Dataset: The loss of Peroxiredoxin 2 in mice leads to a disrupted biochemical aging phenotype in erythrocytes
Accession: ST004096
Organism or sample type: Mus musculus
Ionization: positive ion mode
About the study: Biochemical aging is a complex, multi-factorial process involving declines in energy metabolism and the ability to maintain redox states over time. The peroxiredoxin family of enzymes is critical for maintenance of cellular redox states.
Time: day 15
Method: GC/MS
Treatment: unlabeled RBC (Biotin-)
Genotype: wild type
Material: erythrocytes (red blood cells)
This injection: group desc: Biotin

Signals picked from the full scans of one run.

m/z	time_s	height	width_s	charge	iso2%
242.2	190	2.1e5	2	-	-
130.3	190	1.3e5	2	-	-
139.1	190	1.2e5	1	1	-
114.6	190	1.0e5	1	-	-
91.0	190	7.4e4	1	-	-
282.2	190	7.2e4	2	-	-
62.3	190	7.2e4	3	-	-
123.1	190	6.4e4	1	-	-
241.4	190	6.1e4	2	-	-
79.0	191	2.9e5	1	-	-
151.1	191	2.6e5	1	-	-
137.0	191	2.4e5	1	-	-
182.1	191	2.1e5	1	-	-
95.0	191	1.9e5	1	-	-
150.2	191	1.7e5	3	-	-
106.9	191	1.5e5	1	1	-
51.2	191	1.3e5	1	-	-
92.1	191	7.7e4	2	-	-
143.2	191	7.3e4	2	-	-
118.1	191	6.6e4	3	-	-
137.8	191	6.6e4	1	-	-
204.6	191	6.1e4	1	-	-
115.0	191	2.6e5	1	-	-
65.3	191	1.8e5	2	-	-
66.8	191	1.4e5	1	-	-
104.9	191	9.8e4	2	-	-
186.0	191	7.3e4	3	-	-
88.2	191	2.3e5	2	-	-
60.0	191	1.7e5	2	-	-
242.0	192	1.4e5	3	-	-
175.9	192	6.5e4	2	-	-
280.7	192	1.2e5	2	-	-
209.1	193	1.0e5	2	-	-
257.2	193	8.3e4	3	-	-
96.1	193	8.3e4	7	-	-
206.5	193	1.4e5	2	-	-
170.3	193	9.4e4	2	-	-
143.0	193	1.1e5	1	-	-
85.2	194	1.1e5	2	-	-
66.0	195	1.4e5	2	-	-
145.9	195	1.1e5	2	-	-
130.8	195	9.6e4	2	-	-
97.2	196	1.9e5	1	-	-
114.9	196	8.6e4	1	-	-
112.2	196	6.1e4	2	-	-
282.1	196	9.0e4	4	-	-
104.0	196	6.5e4	3	-	-
150.3	196	7.7e4	3	-	-
65.7	196	6.5e4	3	-	-
150.1	197	6.9e4	3	-	-
283.1	197	6.3e4	1	-	-
93.1	197	2.2e5	1	-	-
95.1	197	2.0e5	2	-	-
153.0	197	1.9e5	2	-	-
158.2	197	1.2e5	1	-	-
83.1	197	7.2e4	1	-	-
131.1	197	1.8e5	1	-	-
117.1	197	1.6e5	2	-	-
280.8	197	1.5e5	1	-	-
282.4	197	6.0e4	2	-	-
127.8	198	1.0e5	1	-	-
159.1	198	6.8e4	1	-	-
65.0	198	6.3e4	3	-	-
116.1	198	1.3e5	3	-	-
54.1	198	8.9e4	2	-	-
59.9	198	6.2e4	2	-	-
208.1	198	2.3e5	3	-	-
102.9	198	8.4e4	2	-	-
162.9	198	6.5e4	2	-	-
53.2	198	6.0e4	3	-	-
196.2	198	1.6e5	1	1	15
88.2	198	1.4e5	2	-	-
206.1	198	1.2e5	4	-	-
115.2	198	9.6e4	3	-	-
133.1	199	2.1e5	4	-	-
205.3	199	1.2e5	2	-	-
135.1	199	6.4e4	1	-	-
120.0	200	1.8e5	2	-	-
99.1	201	1.4e5	2	-	-
142.2	201	1.2e5	1	-	-
104.1	201	6.8e4	1	-	-
206.3	201	1.3e5	3	-	-
186.5	201	6.0e4	3	-	-
57.0	202	1.1e5	2	-	-
130.7	202	2.7e5	3	-	-
132.1	202	1.6e5	1	-	-
113.3	202	1.5e5	2	-	-
115.0	202	1.2e5	1	-	-
201.7	202	7.9e4	1	-	-
81.1	202	7.3e4	2	-	-
52.1	202	1.8e5	2	-	-
133.1	202	1.7e5	1	-	-
186.8	202	1.0e5	2	-	-
51.1	202	9.2e4	5	-	-
202.1	202	7.2e4	2	-	-
119.5	203	8.8e4	3	-	-
103.4	203	7.3e4	2	-	-
83.8	203	8.4e4	2	-	-
64.0	203	7.0e4	1	-	-
280.6	203	1.5e5	1	-	-
84.9	204	2.1e5	1	-	-
129.7	204	1.3e5	1	-	-
98.7	204	1.2e5	2	-	-
67.1	204	1.7e5	1	-	-
99.2	204	1.7e5	2	-	-
84.1	204	1.5e5	3	-	-
114.2	204	1.4e5	1	-	-
53.0	204	1.3e5	1	-	-
141.4	204	1.3e5	2	-	-
190.2	204	1.1e5	1	-	-
155.8	204	9.8e4	1	-	-
128.0	204	9.5e4	1	-	-
98.1	204	9.0e4	2	-	-
140.5	204	7.6e4	2	-	-
280.2	204	6.6e4	3	-	-
89.2	204	6.0e4	1	-	-
156.5	205	1.3e5	1	-	-
65.5	205	1.3e5	1	-	-
88.2	205	1.2e5	1	-	-
140.9	205	1.0e5	2	-	-
240.9	205	8.2e4	1	-	-
187.5	205	1.0e5	2	-	-
194.2	206	6.0e4	2	-	-
267.1	206	1.1e5	2	-	-
66.7	206	6.8e4	2	-	-
128.6	206	1.5e5	2	-	-
96.2	206	9.6e4	3	-	-
144.5	206	7.1e4	2	-	-
98.0	207	7.2e4	2	-	-
128.0	207	6.8e4	1	-	-
187.2	207	7.1e4	2	-	-
283.1	208	6.5e4	5	-	-
169.7	208	6.4e4	2	-	-
176.8	209	7.6e4	1	-	-
66.7	209	6.8e4	3	-	-
282.2	209	9.0e4	6	-	-
190.2	210	2.5e5	2	-	-
170.2	210	2.5e5	2	-	-
132.0	210	2.3e5	1	-	-
118.0	210	1.7e5	1	-	-
128.0	210	1.6e5	1	-	-
103.1	210	1.5e5	1	-	-
81.0	210	6.3e4	2	-	-
171.1	210	2.4e5	2	-	-
209.1	210	1.1e5	4	-	-
119.0	210	8.5e4	2	-	-
186.7	210	6.8e4	1	-	-
97.0	210	6.2e4	2	-	-
79.1	210	1.2e5	1	-	-
51.1	210	7.5e4	2	-	-
89.1	210	6.6e4	2	-	-
237.2	210	2.1e5	1	1	7
111.3	210	1.7e5	1	-	-
53.1	211	1.2e5	1	-	-
52.1	211	1.1e5	1	-	-
206.2	211	1.0e5	4	-	-
67.2	211	1.1e5	1	-	-
178.2	212	2.3e5	1	-	-
162.2	212	1.7e5	1	-	-
187.6	212	1.3e5	1	-	-
66.1	212	9.4e4	4	-	-
150.1	212	6.4e4	3	-	-
151.2	212	2.7e5	2	-	-
150.7	212	1.8e5	2	-	-
152.2	212	7.4e4	1	-	-
133.9	212	6.3e4	1	-	-
78.2	213	2.6e5	1	-	-
169.3	213	1.0e5	2	-	-
190.1	213	8.8e4	1	-	-
64.0	213	2.8e5	1	-	-
186.3	213	1.6e5	2	-	-
79.2	213	9.4e4	2	-	-
168.9	213	9.1e4	2	-	-
63.1	213	7.5e4	2	-	-
67.1	213	1.1e5	2	-	-
129.1	213	2.6e5	1	-	-
65.5	213	1.4e5	1	-	-
66.4	213	9.0e4	1	-	-
169.8	213	7.9e4	3	-	-
138.1	213	7.7e4	2	-	-
96.9	213	7.6e4	3	-	-
125.6	213	7.3e4	2	-	-
50.4	213	6.6e4	2	-	-
153.4	213	6.4e4	1	-	-
139.6	214	1.8e5	2	-	-
53.1	214	1.7e5	1	-	-
88.1	214	1.7e5	2	-	-
148.9	214	1.5e5	1	-	-
83.2	214	1.4e5	1	-	-
112.1	214	1.3e5	1	-	-
154.3	214	1.1e5	2	-	-
82.2	214	8.9e4	2	-	-
126.4	214	7.6e4	2	-	-
110.1	214	6.9e4	1	-	-
81.1	214	6.9e4	2	-	-
96.1	214	1.1e5	3	-	-
267.1	214	6.2e4	1	-	-
91.1	215	7.9e4	1	-	-
206.0	215	6.5e4	1	-	-
145.7	216	7.6e4	2	-	-
206.5	216	1.5e5	2	-	-
280.3	217	7.1e4	2	-	-
105.4	217	6.8e4	1	-	-
79.1	217	6.0e4	3	-	-
68.8	218	2.1e5	2	-	-
187.3	218	8.2e4	2	-	-
106.0	218	7.0e4	1	-	-
105.1	218	2.5e5	2	-	-
120.1	218	1.6e5	4	-	-
129.0	218	1.3e5	1	-	-
67.1	218	7.0e4	1	-	-
144.2	219	1.2e5	3	-	-
206.2	219	9.1e4	1	-	-
145.2	219	1.5e5	4	-	-
54.2	219	7.8e4	2	-	-
104.5	219	6.2e4	1	-	-
70.1	220	2.3e5	2	-	-
57.2	220	1.6e5	3	-	-
105.1	220	1.6e5	1	-	-
149.1	220	1.1e5	5	-	-
205.6	220	6.1e4	3	-	-
56.1	220	2.4e5	2	-	-
60.1	220	7.9e4	2	-	-
146.7	220	2.8e5	1	-	-
129.1	220	2.3e5	1	-	-
100.1	220	2.1e5	1	-	-
102.1	220	1.4e5	2	-	-
173.3	220	1.3e5	1	-	-
115.2	220	1.2e5	1	-	-
96.1	220	9.9e4	2	-	-
156.4	220	8.5e4	2	-	-
101.1	220	8.3e4	1	-	-
114.1	220	8.0e4	1	-	-
159.4	220	6.1e4	2	1	30
128.0	221	1.2e5	2	-	-
119.7	221	1.2e5	2	-	-
142.2	221	6.2e4	2	-	-
208.1	222	2.4e5	5	-	-
265.1	222	2.3e5	1	-	-
193.1	222	2.2e5	1	-	-
105.2	222	1.6e5	2	-	-
249.2	222	1.4e5	1	1	-
284.1	222	1.3e5	1	1	-
85.0	222	1.3e5	3	-	-
267.2	222	1.0e5	1	-	-
194.1	222	1.0e5	1	-	-
118.1	222	7.3e4	2	-	-
125.0	222	6.2e4	2	-	-
146.6	222	2.8e5	1	-	-
84.5	222	1.3e5	1	-	-
252.2	222	1.2e5	2	1	-
105.0	222	8.3e4	2	-	-
84.1	222	8.9e4	4	-	-
66.1	223	1.0e5	2	-	-
145.9	223	8.8e4	2	-	-
148.1	223	2.1e5	4	-	-
218.6	223	1.7e5	1	-	-
117.2	223	1.2e5	2	-	-
63.0	223	7.9e4	1	-	-
101.1	223	7.9e4	2	-	-
117.8	223	6.6e4	3	-	-
131.0	223	2.6e5	1	-	-
174.2	223	2.1e5	1	-	-
187.7	223	1.4e5	3	-	-
70.9	223	1.4e5	1	-	-
103.1	223	1.4e5	1	-	-
115.1	223	1.4e5	2	-	-
190.2	223	1.2e5	3	-	-
68.5	223	1.2e5	5	-	-
119.2	223	1.1e5	3	-	-
217.7	223	1.0e5	1	-	-
55.1	223	9.8e4	2	-	-
95.1	223	9.6e4	2	-	-
172.8	223	8.6e4	1	-	-
203.0	223	8.2e4	1	-	-
261.0	223	7.6e4	1	-	-
83.1	223	7.1e4	1	-	-
132.2	223	1.1e5	1	-	-
51.1	223	6.3e4	2	-	-
151.1	225	6.6e4	1	-	-
170.0	226	8.1e4	4	-	-
105.2	226	9.4e4	2	-	-
103.1	226	9.3e4	1	-	-
119.1	226	6.8e4	3	-	-
146.4	227	1.3e5	3	-	-
187.8	227	1.1e5	3	-	-
190.2	227	7.3e4	2	-	-
120.1	227	1.3e5	5	-	-
189.2	228	8.4e4	4	-	-
280.3	228	7.6e4	2	-	-
145.5	228	7.6e4	2	-	-
119.6	228	6.8e4	2	-	-
187.3	229	6.7e4	1	-	-
84.1	229	1.1e5	2	-	-
267.0	229	8.0e4	3	1	29
66.5	230	6.3e4	2	-	-
116.1	230	1.2e5	1	-	-
158.2	230	6.9e4	1	-	-
120.4	230	8.7e4	2	-	-
141.0	230	6.3e4	2	-	-
117.0	231	9.1e4	4	-	-
209.1	231	1.1e5	9	-	-
142.2	232	7.2e4	2	-	-
206.6	232	2.1e5	2	-	-
83.9	233	1.7e5	1	-	-
68.1	233	2.0e5	2	-	-
194.2	233	7.8e4	2	-	-
127.4	233	7.6e4	2	-	-
52.2	233	6.0e4	2	-	-
113.2	233	2.3e5	1	-	-
114.1	233	2.1e5	1	-	-
181.7	233	1.5e5	1	-	-
51.0	233	1.4e5	3	-	-
196.7	233	1.1e5	2	-	-
50.3	233	8.7e4	3	-	-
98.1	233	7.2e4	2	-	-
54.1	233	2.8e5	1	-	-
97.0	233	1.7e5	1	-	-
106.0	233	1.7e5	1	1	10
154.1	233	1.5e5	2	1	-
124.8	233	1.2e5	2	-	-
99.0	233	1.1e5	2	-	-
66.0	233	9.9e4	5	-	-
51.2	233	9.0e4	4	-	-
96.1	233	8.7e4	5	-	-
280.5	233	8.7e4	2	-	-
197.7	234	2.3e5	2	-	-
67.0	234	6.6e4	3	-	-
282.1	234	1.7e5	3	-	-
91.1	234	6.8e4	1	-	-
105.1	234	2.3e5	2	-	-
120.1	234	2.2e5	2	-	-
146.2	234	1.2e5	1	-	-
283.2	234	1.2e5	1	1	-
119.2	234	1.1e5	3	-	-
83.6	234	7.3e4	2	-	-
206.5	235	2.5e5	1	-	-
63.0	235	6.3e4	2	-	-
126.2	236	7.3e4	3	-	-
248.1	236	1.2e5	1	-	-
66.1	236	9.7e4	2	-	-
63.1	236	6.5e4	1	-	-
205.3	237	7.7e4	1	-	-
76.4	237	1.1e5	1	-	-
50.3	237	6.0e4	1	-	-
130.3	237	8.0e4	1	-	-
156.4	238	9.8e4	2	-	-
172.2	238	8.3e4	2	1	20
143.1	238	7.7e4	1	-	-
131.1	238	1.0e5	2	-	-
55.2	238	7.7e4	3	-	-
99.1	238	6.2e4	1	-	-
66.8	238	6.9e4	1	-	-
95.2	239	7.6e4	1	-	-
146.5	239	1.6e5	3	-	-
251.1	240	8.0e4	1	-	-
103.0	240	7.4e4	1	-	-
170.1	240	6.9e4	2	-	-
190.2	240	6.5e4	1	-	-
115.2	241	1.0e5	1	-	-
52.1	241	6.9e4	1	-	-
133.2	241	1.1e5	3	-	-
98.2	242	1.7e5	2	-	-
57.1	242	1.4e5	1	-	-
96.1	242	1.3e5	1	-	-
124.4	242	1.2e5	1	-	-
82.2	242	6.6e4	1	-	-
70.1	242	2.6e5	2	-	-
55.1	242	1.5e5	1	-	-
113.2	242	1.4e5	1	-	-
141.3	242	1.4e5	1	-	-
54.1	242	1.3e5	1	-	-
156.1	242	9.1e4	1	-	-
68.4	242	8.9e4	2	-	-
125.2	242	7.1e4	2	-	-
128.9	242	6.5e4	1	-	-
94.0	242	6.4e4	1	-	-
71.2	242	2.2e5	2	-	-
98.0	242	1.8e5	2	-	-
84.1	242	1.4e5	1	-	-
85.2	242	1.1e5	1	-	-
67.2	242	8.9e4	1	-	-
132.7	242	7.4e4	2	-	-
206.0	243	7.1e4	2	-	-
87.1	243	9.5e4	3	-	-
248.1	244	2.6e5	1	1	-
130.5	245	1.2e5	2	-	-
171.9	245	1.1e5	1	-	-
179.1	245	6.2e4	2	-	-
132.1	245	2.8e5	1	-	-
173.0	245	2.8e5	1	-	-
265.1	245	2.6e5	2	-	-
71.2	245	2.5e5	2	-	-
178.1	245	2.5e5	1	-	-
86.1	245	2.5e5	1	-	-
99.4	245	2.5e5	2	-	-
58.1	245	2.4e5	1	-	-
70.8	245	2.3e5	2	-	-
137.0	245	2.2e5	1	1	12
316.1	245	2.0e5	1	1	-
